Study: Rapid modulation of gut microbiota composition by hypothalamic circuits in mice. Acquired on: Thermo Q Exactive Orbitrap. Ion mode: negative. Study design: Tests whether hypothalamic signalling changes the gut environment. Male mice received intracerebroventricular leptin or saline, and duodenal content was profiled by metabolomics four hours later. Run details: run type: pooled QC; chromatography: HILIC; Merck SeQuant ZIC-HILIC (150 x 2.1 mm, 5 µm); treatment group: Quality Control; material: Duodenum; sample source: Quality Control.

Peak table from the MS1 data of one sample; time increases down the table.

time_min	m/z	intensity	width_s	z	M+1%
0.29	210.9320	2.1e4	26	-	-
0.35	204.9325	2.3e4	19	-	-
0.35	113.0258	2.2e4	29	-	-
0.40	216.8541	2.4e5	13	-	-
0.40	219.8462	1.9e4	16	-	-
0.46	112.9918	5.1e4	19	-	-
0.46	183.0570	5.0e4	23	-	-
0.46	134.8985	2.5e4	32	-	-
0.46	142.0158	2.1e4	26	-	-
0.46	222.8963	2.0e4	20	-	-
0.46	215.0333	2.0e4	20	-	-
0.46	99.0096	1.9e4	26	-	-
0.46	120.9292	1.8e4	26	-	-
0.51	82.9465	4.1e4	46	-	-
0.51	162.8434	3.5e4	23	-	-
0.51	179.0217	2.4e4	26	-	-
0.51	245.9471	1.7e4	23	-	-
0.56	72.9433	8.7e4	33	-	-
0.56	154.8819	3.9e4	29	-	-
0.56	145.9509	2.7e4	23	-	-
0.56	187.0265	1.8e4	29	-	-
0.62	177.0425	1.9e4	26	-	-
0.67	90.9816	1.4e5	42	-	-
0.67	183.0097	2.3e4	26	-	-
0.67	174.0419	2.0e4	19	-	-
0.67	178.0118	1.9e4	33	-	-
0.73	182.9829	3.6e5	20	-	-
0.73	182.9812	3.0e5	20	-	-
0.73	194.9896	2.1e4	36	-	-
0.78	182.9215	4.8e4	23	-	-
0.83	467.2995	5.6e5	16	-	-
0.83	309.1740	5.4e5	10	-	-
0.83	337.2057	9.2e4	13	-	-
0.83	90.9943	6.0e4	46	-	-
0.89	361.2026	6.0e5	17	-	-
0.89	279.2330	3.7e5	10	-	-
0.89	389.2006	3.5e5	13	-	-
0.89	347.1868	2.1e5	17	-	-
0.89	96.9612	1.2e5	20	-	-
0.89	325.2388	9.7e4	14	-	-
